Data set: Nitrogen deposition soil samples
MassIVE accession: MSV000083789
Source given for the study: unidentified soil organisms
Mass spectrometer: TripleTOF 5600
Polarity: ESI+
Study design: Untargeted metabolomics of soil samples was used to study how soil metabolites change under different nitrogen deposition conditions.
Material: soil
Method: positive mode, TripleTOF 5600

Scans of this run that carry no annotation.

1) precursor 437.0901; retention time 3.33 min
       MZ        RA
  137.060         7
  191.085         7
  207.083         8
  219.083        17
  235.076         6
  246.065         7
  247.076        21
  259.077         6
  261.090        15
  263.078         6
  264.079         6
  265.082         6
  274.067        16
  275.071        22
  277.094         7
  279.104        17
  289.087        14
  292.071         7
  295.100        12
  307.098       100
  327.120        11
  339.121        37

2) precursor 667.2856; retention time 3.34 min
       MZ        RA
  177.053        70
  201.047        13
  201.057        17
  209.078       100
  247.111        10
  324.998         6
  341.018        31
  355.118        17
  441.202        13
  619.251        15
  631.259        39
  667.289        40

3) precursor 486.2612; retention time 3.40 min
       MZ        RA
  145.031        26
  177.055       100
  248.129        13
  265.157        60
  291.137         8
  439.821         4
  441.205        73

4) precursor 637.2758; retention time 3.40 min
       MZ        RA
  145.028        37
  175.043         8
  177.056       100
  179.072         8
  201.050         6
  264.147        13
  265.160        17
  291.066         7
  355.112        31
  407.151        12
  407.168        19
  441.209        26
  445.169         4
  589.241        25
  619.278        36
  637.281        75

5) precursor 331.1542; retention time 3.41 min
       MZ        RA
   84.961        37
   98.984       100
  122.039        35
  123.045        20
  137.059        81
  151.082        52
  156.886        42
  163.078        34
  165.077        60
  174.057        24
  181.060        39
  182.080        24
  221.060        46
  224.094        20
  225.088        34
  227.118        20
  253.087        78
  253.122        50
  285.108        60
  313.115        47
  314.056        24
  331.150        24

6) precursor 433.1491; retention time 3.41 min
       MZ        RA
   91.055        44
  123.041         6
  137.060        18
  153.060        38
  155.070        19
  165.059        72
  167.071        40
  180.072         7
  181.051       100
  207.064        89
  207.089        15
  208.068        89
  212.052        22
  225.084        54
  226.085        54
  357.146        29
  415.135        63

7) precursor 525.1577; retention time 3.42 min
       MZ        RA
  145.030        13
  189.086         6
  198.995         6
  284.050         5
  303.108         8
  443.705        13
  464.113        76
  479.139       100
  479.170        28
  497.155        17
  497.165        10

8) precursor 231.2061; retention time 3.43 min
       MZ        RA
   46.069       100
   56.969        15
   67.058         4
   69.984         8
   72.943        13
   81.070        18
   83.053         5
   84.959        60
   91.055        22
  101.023        10
  101.948        20
  115.054        43
  117.000        11
  123.115        11
  128.062        28
  133.101        17
  143.051         6
  156.892        31
  169.125        39
  172.054        39
  185.059        14
  189.990         7

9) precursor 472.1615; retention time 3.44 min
       MZ        RA
  109.103         8
  145.030         6
  151.075        14
  165.091        13
  175.071         5
  175.083         7
  177.054        31
  194.115        11
  265.161         4
  288.136        17
  327.158        14
  345.170       100
  357.171        73
  441.221        51

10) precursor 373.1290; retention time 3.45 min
       MZ        RA
   73.048        32
   98.984        26
  137.061        19
  147.048        17
  150.070        16
  151.040        70
  159.048        11
  161.058        24
  168.068        11
  172.884        13
  177.055        13
  178.063        49
  196.069        18
  250.987        25
  252.963        19
  267.000        35
  267.999        25
  268.996       100
  283.047        11
  307.107        11
  325.109        39
  357.074        53

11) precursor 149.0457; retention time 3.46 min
       MZ        RA
   43.003         5
   45.018         7
   46.995         7
   61.010        10
   65.039        43
   73.047        20
   75.026        18
   77.037        11
   93.032         5
  102.963        13
  115.001        43
  121.029        23
  133.012       100

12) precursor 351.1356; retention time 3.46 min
       MZ        RA
   91.050         6
  182.065        31
  184.077        90
  198.051        32
  199.089        24
  210.056         8
  227.082       100

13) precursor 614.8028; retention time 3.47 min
       MZ        RA
   85.028        10
  115.039         6
  287.207        77
  431.330       100
  593.343         7

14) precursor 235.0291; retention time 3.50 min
       MZ        RA
   57.073        14
   58.960         6
   72.939        11
   73.033        11
   77.042         7
   98.977        23
   99.009        10
  101.056        11
  113.967        29
  129.069         6
  133.098         9
  142.948        39
  154.986        41
  161.075        10
  161.094         7
  171.020        31
  172.994       100
  173.030        59
  179.103        14
  189.027        74
  217.022        98
  235.026        18

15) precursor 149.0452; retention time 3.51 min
       MZ        RA
   43.003         4
   44.982         4
   45.019         7
   46.998         8
   61.012         4
   65.041        14
   71.033         7
   73.048        20
   75.027        25
   93.033         8
  104.983         6
  115.003        46
  121.029         9
  133.013       100
  149.047         7

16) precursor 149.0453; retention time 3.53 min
       MZ        RA
   43.002        11
   44.982         5
   46.998         8
   61.012        13
   65.041        22
   71.034         7
   73.048        22
   75.026        29
   80.029         4
   91.053         5
   93.033         8
  104.984         6
  115.003        62
  121.030         7
  133.013       100
  149.042        13

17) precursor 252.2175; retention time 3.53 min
       MZ        RA
   45.037        11
   46.069       100
  145.109         4
  189.973        11
  206.008         5

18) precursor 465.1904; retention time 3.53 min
       MZ        RA
   89.037        11
  117.035        53
  145.029        84
  149.063         8
  177.053        81
  465.195       100

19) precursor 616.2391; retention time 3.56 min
       MZ        RA
   85.026         8
  119.053         7
  131.052         7
  147.042        17
  151.041         9
  161.063         9
  167.075         8
  179.030        23
  179.075        19
  191.069       100
  277.063         6
  295.105        12
  325.100         7
  339.086        18
  369.098        26
  401.120        33
  401.137        17
  445.144        13
  531.164         8
  531.177        35
  535.182         8
  595.373        12

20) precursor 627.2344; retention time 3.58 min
       MZ        RA
  121.064        12
  145.030         9
  149.059         9
  167.062         6
  167.075        28
  177.060         6
  179.078        10
  181.049        10
  181.078        19
  191.065        20
  191.080        10
  209.082       100
  301.132        29
  314.138        30
  335.044        13
  417.164        54
  463.178        31

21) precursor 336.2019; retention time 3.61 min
       MZ        RA
   46.068       100
   80.051         5
   87.045         5
  161.062         6
  205.106        14
  336.197        14

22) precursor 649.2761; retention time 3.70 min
       MZ        RA
  145.029         9
  201.054        15
  213.051        19
  213.066         4
  303.052         9
  335.098        34
  355.114        22
  367.121        88
  385.126        21
  473.209        11
  473.228        46
  619.284        20
  649.274       100

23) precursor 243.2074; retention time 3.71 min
       MZ        RA
   46.069        81
   70.944        25
   70.962         4
   93.075        31
  117.033         6
  135.117        68
  163.111        41
  181.117       100

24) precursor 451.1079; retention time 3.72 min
       MZ        RA
  151.076        23
  155.052        17
  161.062        13
  163.079        13
  175.076        43
  179.071        14
  183.048        12
  187.072        12
  215.073        29
  260.084        19
  261.096        21
  263.076        14
  278.095        17
  279.107        22
  288.079        16
  290.102        13
  304.104        15
  309.107        34
  321.116        22
  322.123        79
  335.126        51
  353.141       100

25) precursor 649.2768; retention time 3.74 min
       MZ        RA
  145.033         5
  177.055        20
  191.066        11
  201.056        28
  213.053        21
  279.098        10
  303.058        11
  335.090        66
  355.109        27
  367.121       100
  385.141        34
  473.208        18
  477.232         4
  619.261        46
  619.293        15
  649.279        94

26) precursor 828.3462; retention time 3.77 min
       MZ        RA
  167.072         8
  327.114         5
  327.129        15
  416.144        15
  417.163        29
  443.169        24
  565.202       100
  565.219        17
  565.243         5
  595.238        10
  745.278        16
  745.319        12

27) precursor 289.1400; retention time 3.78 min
       MZ        RA
   56.969        34
   84.961       100
   91.052        22
  115.052        74
  121.030        38
  121.104        63
  123.037        25
  130.070        13
  131.087        52
  137.073        53
  141.076        81
  158.068        29
  159.082        65
  167.082        44
  183.065        62
  201.889        16
  211.127        66
  214.074        67
  230.890        17
  243.119        36
  248.072        18
  272.194        94

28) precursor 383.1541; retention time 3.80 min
       MZ        RA
  181.058         5
  202.080         7
  203.082        12
  211.066        17
  219.083         5
  231.084        15
  232.084         5
  248.086        25
  249.085        16
  259.063         8
  261.093         5
  263.107        14
  265.091        12
  276.080        12
  277.092        11
  280.115         7
  291.101        38
  293.079        26
  308.101         7
  322.111         6
  323.130       100
  337.137         6

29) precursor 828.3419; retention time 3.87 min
       MZ        RA
  167.073        10
  327.133        10
  385.143         6
  385.167         4
  387.147        14
  398.128         6
  416.139        10
  416.165         7
  417.153        30
  417.180         6
  565.206       100
  595.225        24
  613.225        23
  727.242         6
  727.277         6
  745.283        10
  757.269        10

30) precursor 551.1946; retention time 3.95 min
       MZ        RA
  133.065       100
  137.064        41
  163.074        30
  167.070        37
  175.032        23
  181.050        39
  201.068        57
  219.063        26
  223.070        56
  255.128        37
  264.080        47
  291.082        39
  295.094        40
  310.092        56
  315.079        21
  325.102        31
  325.121        21
  337.110        69
  367.122        44
  515.135        26
  515.156        39
  533.174        40

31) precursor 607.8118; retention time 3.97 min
       MZ        RA
   73.032         6
   85.028        24
  109.034         4
  115.037        14
  115.077         8
  127.037        17
  133.051         8
  145.051        29
  151.109         7
  161.128        12
  163.062        20
  255.210        30
  259.077         9
  273.220        39
  295.104        34
  325.110         7
  325.126         5
  417.338         8
  435.274        39
  579.350         8
  579.390       100
  580.386        50

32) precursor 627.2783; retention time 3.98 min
       MZ        RA
   97.064         4
  121.067         3
  127.041         3
  167.075         4
  209.082         9
  255.199         6
  255.211        11
  256.220         3
  259.064         2
  277.078         5
  301.140         4
  315.233         1
  327.044         5
  399.334         1
  423.084        26
  423.109         3
  465.690         3
  537.244         9
  537.742         2
  555.115        31
  618.761        13
  627.274       100

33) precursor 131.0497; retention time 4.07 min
       MZ        RA
   40.975         5
   50.018         6
   51.026        30
   71.953         9
   72.939         5
   77.040       100
   84.961         9
  102.044         7
  103.056        60
  116.061         6
  131.047         7

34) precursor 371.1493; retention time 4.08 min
       MZ        RA
   73.048        48
  151.078         9
  175.075         9
  215.073         8
  248.988        14
  250.968        29
  261.093         7
  265.022        11
  267.000       100
  277.088        11
  281.050        21
  289.086        12
  291.099        10
  304.107        17
  305.078        10
  320.111         7
  321.111         8
  322.129         8
  335.131        13
  338.102         7
  339.056        12
  355.071        46

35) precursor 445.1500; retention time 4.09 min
       MZ        RA
  117.032         8
  134.039         5
  145.031        48
  177.054       100
  341.034         8

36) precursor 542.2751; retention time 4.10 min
       MZ        RA
  135.083        12
  147.115        13
  157.101        20
  169.098        21
  183.116        45
  193.100        33
  201.098        19
  211.113        23
  215.109        26
  229.126       100
  243.103        24
  261.111        48
  279.126        25
  281.077        12
  281.104        30
  299.128        20
  443.226        23
  461.232        27
  471.217        19
  489.224        47
  507.232        90
  542.270        75

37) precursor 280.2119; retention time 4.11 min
       MZ        RA
   46.069        12
   57.072         5
   94.037         5
  121.029        17
  122.030         9
  149.023       100
  150.026        86
  223.092         5

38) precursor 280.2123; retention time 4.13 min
       MZ        RA
   46.068        39
   57.071         4
  121.022         4
  121.035         9
  149.024        87
  150.027       100

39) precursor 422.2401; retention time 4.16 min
       MZ        RA
   46.068        75
  107.047        18
  109.027        20
  137.058        18
  145.025        23
  147.045        24
  149.026        14
  153.054        19
  163.083        20
  177.052        54
  179.075        47
  193.095        16
  225.085        18
  261.046        38
  281.076        78
  281.096        10
  312.133        14
  313.105       100
  347.089        22
  369.205        45
  404.245        82
  404.262        39

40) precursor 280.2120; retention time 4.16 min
       MZ        RA
   46.070        18
   65.037        12
   93.038         8
  101.059         5
  121.029        17
  122.031        29
  122.038        15
  149.023       100
  150.025        89

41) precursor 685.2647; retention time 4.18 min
       MZ        RA
   73.049        14
  267.000        16
  291.108         5
  341.025        83
  342.033        68
  355.069        36
  430.101       100
  492.211         7
  685.258         8

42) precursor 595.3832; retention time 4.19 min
       MZ        RA
  105.068         4
  115.079        11
  161.130        12
  253.188        11
  253.201         7
  271.202        16
  289.213       100
  289.240         9
  433.332        51
  433.355         9

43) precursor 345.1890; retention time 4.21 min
       MZ        RA
   83.051         2
   84.961         6
  111.045         7
  155.073        15
  345.185       100

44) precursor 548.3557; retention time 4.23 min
       MZ        RA
   86.099         2
  110.069        15
  110.080         2
  199.146         4
  213.157        10
  223.153         3
  237.137        13
  251.140         4
  251.151         9
  263.181         2
  301.098         5
  305.199         4
  314.205         3
  332.208        17
  350.229         6
  404.271         6
  449.291        15
  449.315         5
  477.289         7
  520.347        10
  520.400         3
  548.351       100

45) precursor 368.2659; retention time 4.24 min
       MZ        RA
   46.068       100
   81.070        15
   93.069        11
  101.059        46

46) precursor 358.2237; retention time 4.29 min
       MZ        RA
   46.068        22
   80.050       100
  107.084        16
  341.091        16

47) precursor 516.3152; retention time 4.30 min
       MZ        RA
   85.029         8
  133.102         9
  147.115         7
  173.131        16
  173.145         5
  177.053        11
  180.093        11
  183.096         8
  255.207        37
  255.218         6
  257.187        19
  273.221        40
  301.219        14
  319.228        40
  337.234       100
  337.253        22
  435.286        13
  463.267         9
  499.238        18

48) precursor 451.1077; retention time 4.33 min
       MZ        RA
   98.980         6
  117.033         5
  140.981        10
  145.028        73
  149.062        28
  169.051         7
  177.053       100
  182.995        12
  187.030        16
  213.005         8
  233.005         9
  233.014        35
  243.019        13
  335.035        16
  419.064         6
  419.076        17

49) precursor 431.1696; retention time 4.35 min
       MZ        RA
  103.054        13
  105.074         9
  131.052        16
  133.062        10
  137.058         7
  143.090        10
  161.060        11
  161.066         7
  163.078        32
  177.053        19
  178.062        17
  193.085       100
  194.055        12
  201.073        12
  203.071        16
  215.073        33
  289.093        19
  307.092        96
  367.212        22
  395.193        17

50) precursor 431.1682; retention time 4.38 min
       MZ        RA
  103.053        24
  105.070        11
  131.050        25
  133.066        16
  137.061        34
  147.041        17
  149.062        10
  161.059        20
  162.069        16
  163.074        21
  177.052        11
  179.074        11
  193.087        91
  200.046        11
  215.073        42
  247.080        20
  289.086        25
  307.099       100
  321.114        17
  339.123        29
  399.146        29
  414.098        15

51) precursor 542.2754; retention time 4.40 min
       MZ        RA
   87.046         7
  119.087         6
  143.083         9
  165.091        14
  177.130        10
  183.117        27
  183.126        12
  193.095        19
  201.132        18
  211.110        23
  221.089        11
  229.121       100
  243.094        11
  261.120        33
  299.137        10
  411.231        11
  461.221        20
  489.212         8
  507.234        21
  507.253        12
  525.241        17
  542.283        26

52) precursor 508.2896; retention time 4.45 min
       MZ        RA
   95.085        16
  109.103        18
  137.058        15
  149.091        21
  177.055        23
  201.161        18
  208.099        67
  209.083        34
  212.167        14
  223.057        23
  237.180        35
  251.094        21
  254.108       100
  261.093        26
  353.120        30
  353.135        61
  385.101        32
  429.123        13
  472.264        42
  472.287        14
  473.243        19
  490.274        22

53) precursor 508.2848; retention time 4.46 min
       MZ        RA
   91.058         6
  105.069        10
  121.100        11
  149.085        12
  177.053        39
  181.043        13
  181.086         7
  208.092        33
  209.077        19
  251.084         5
  254.104        62
  274.101        21
  353.138       100
  378.200        13
  395.192        13
  455.279        14
  490.287        29

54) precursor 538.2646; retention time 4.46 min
       MZ        RA
  147.065        22
  167.070        26
  217.092        10
  247.086        15
  265.015        10
  281.049        59
  282.050        31
  283.050        44
  326.968        16
  327.964        13
  328.961        25
  349.165        14
  351.122        24
  368.146         9
  369.087         9
  383.149       100
  401.159        63
  417.034        23
  485.228        27
  505.106        17
  505.122        14
  521.116        14

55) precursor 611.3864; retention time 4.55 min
       MZ        RA
   73.049        23
  147.064         6
  221.082        27
  222.087        37
  267.001        27
  268.000        35
  281.054        18
  282.050        22
  282.062        13
  289.214        62
  301.095        53
  355.069        72
  355.087        23
  356.072       100
  357.074         6
  415.039        29
  416.034        10
  431.303        10
  431.325        24
  449.320        21
  594.165        16
  611.395        41

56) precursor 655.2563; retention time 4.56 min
       MZ        RA
  145.032         7
  254.091         9
  398.151         9
  460.168         9
  478.179       100
  556.095        21
  637.233        22

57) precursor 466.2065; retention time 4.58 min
       MZ        RA
  131.048        10
  162.067        15
  205.051        34
  218.086         8
  269.093         9
  285.109         9
  297.080       100
  329.093        10
  329.115        19

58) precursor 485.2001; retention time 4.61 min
       MZ        RA
   86.095         7
  209.077         4
  299.113        53
  383.150        34
  485.198       100

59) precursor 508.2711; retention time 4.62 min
       MZ        RA
   46.068        11
   85.063         3
  101.058        21
  119.048         8
  121.066         8
  133.064        20
  151.045        13
  155.075         4
  157.066        18
  167.076         5
  209.089         5
  217.089        52
  313.068         6
  353.136         7
  353.145        33
  353.162        20
  371.148        31
  371.201        27
  455.206        23
  473.273        46
  508.264       100

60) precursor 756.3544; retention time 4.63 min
       MZ        RA
  283.111         5
  323.127         8
  323.138         6
  653.278        58
  712.337        31
  712.378       100
